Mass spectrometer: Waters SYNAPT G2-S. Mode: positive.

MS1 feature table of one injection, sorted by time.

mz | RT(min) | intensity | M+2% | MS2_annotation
552.400 | 14.78 | 6.3e4 | 5 | LPC 20:0, C28H58NO7P [M+H]+
337.272 | 14.78 | 1.8e4 | - |
473.264 | 14.78 | 1.4e4 | - |
760.581 | 14.84 | 3.4e5 | 11 | PC 34:1, C42H82NO8P [M+H]+
834.595 | 14.84 | 1.9e5 | 13 | C48H85NO8P+
790.562 | 14.84 | 1.8e4 | - |
531.267 | 14.84 | 1.3e4 | - |
782.565 | 14.92 | 3.3e6 | 15 |
663.450 | 14.92 | 1.9e6 | 9 |
808.579 | 14.92 | 6.6e5 | - |
607.388 | 14.92 | 2.3e5 | 8 |
701.406 | 14.92 | 1.6e5 | 16 |
495.264 | 14.92 | 1.0e5 | 6 |
383.139 | 14.92 | 9.9e4 | - |
439.201 | 14.92 | 7.1e4 | - |
551.326 | 14.92 | 6.8e4 | - |
708.507 | 14.92 | 1.1e4 | - |
804.547 | 14.98 | 2.7e6 | - | C44H80NNaO8P+
820.521 | 14.98 | 6.9e5 | 20 |
685.432 | 14.98 | 2.6e5 | 9 |
846.533 | 14.98 | 1.3e5 | - |
327.077 | 14.98 | 1.1e5 | - |
745.473 | 14.98 | 8.1e4 | 13 |
798.537 | 14.98 | 7.0e4 | 20 |
574.381 | 14.98 | 4.1e4 | - |
761.448 | 14.98 | 2.3e4 | 22 |
812.538 | 14.98 | 2.3e4 | - |
777.520 | 14.98 | 2.1e4 | - |
771.490 | 14.98 | 1.9e4 | - |
621.482 | 14.98 | 1.7e4 | - |
783.521 | 14.98 | 1.0e4 | - |
590.356 | 14.98 | 1.0e4 | - |
738.502 | 15.05 | 4.7e4 | - |
739.506 | 15.05 | 3.7e4 | - |
597.485 | 15.05 | 1.8e4 | - |
760.485 | 15.05 | 1.7e4 | - |
622.436 | 15.13 | 1.2e5 | - |
607.426 | 15.13 | 1.0e5 | - |
764.518 | 15.13 | 4.4e4 | - |
665.792 | 15.13 | 3.0e4 | - |
623.499 | 15.13 | 1.8e4 | - |
786.501 | 15.13 | 1.6e4 | - |
772.580 | 15.13 | 1.2e4 | 40 |
746.562 | 15.13 | 1.1e4 | - |
577.741 | 15.19 | 2.2e5 | - |
592.751 | 15.19 | 1.4e5 | - |
578.410 | 15.19 | 1.1e5 | - |
813.567 | 15.19 | 2.6e4 | - |
838.554 | 15.19 | 1.4e4 | - |
840.571 | 15.19 | 1.1e4 | 59 |
806.565 | 15.28 | 1.2e6 | - | PC 38:6, C46H80NO8P [M+H]+
769.543 | 15.28 | 3.3e5 | - |
747.529 | 15.28 | 2.8e5 | - |
791.555 | 15.28 | 1.1e5 | - |
818.564 | 15.28 | 3.7e4 | - |
793.553 | 15.28 | 3.6e4 | 14 |
716.518 | 15.28 | 3.3e4 | - |
742.533 | 15.28 | 2.2e4 | 13 |
820.579 | 15.28 | 2.1e4 | - |
750.508 | 15.28 | 1.9e4 | - |
840.557 | 15.28 | 1.9e4 | - |
788.541 | 15.28 | 1.9e4 | - |
780.503 | 15.28 | 1.7e4 | - |
575.500 | 15.28 | 1.6e4 | - |
749.533 | 15.28 | 1.4e4 | - |
830.502 | 15.28 | 1.1e4 | - |
703.503 | 15.34 | 4.4e5 | - |
828.547 | 15.34 | 2.8e5 | - |
725.517 | 15.34 | 2.2e5 | - |
681.490 | 15.34 | 1.6e5 | - |
705.509 | 15.34 | 1.6e4 | - |
736.485 | 15.34 | 1.1e4 | - |
844.521 | 15.42 | 2.1e5 | - |
659.478 | 15.42 | 5.0e4 | - |
768.548 | 15.42 | 2.4e4 | - |
769.478 | 15.42 | 1.9e4 | - |
790.534 | 15.42 | 1.3e4 | - |
785.448 | 15.42 | 1.0e4 | - |
780.549 | 15.48 | 1.2e6 | - | C42H80NNaO8P+
802.531 | 15.48 | 3.2e5 | - |
818.505 | 15.48 | 2.5e5 | - |
732.549 | 15.48 | 2.2e5 | 12 |
595.282 | 15.48 | 1.1e5 | 6 |
754.532 | 15.48 | 7.7e4 | - |
730.534 | 15.48 | 6.6e4 | - |
645.295 | 15.48 | 6.2e4 | 7 |
770.504 | 15.48 | 5.7e4 | 21 |
659.255 | 15.48 | 4.0e4 | - |
665.263 | 15.48 | 3.7e4 | - |
617.264 | 15.48 | 3.0e4 | - |
824.547 | 15.48 | 2.4e4 | - |
661.267 | 15.48 | 2.1e4 | - |
743.459 | 15.48 | 1.8e4 | - |
637.271 | 15.48 | 1.6e4 | - |
667.278 | 15.48 | 1.5e4 | - |
639.284 | 15.48 | 1.5e4 | - |
759.433 | 15.48 | 1.4e4 | - |
363.287 | 15.48 | 1.3e4 | - |
485.201 | 15.48 | 1.1e4 | - |
758.565 | 15.55 | 8.5e5 | - | C42H81NO8P+
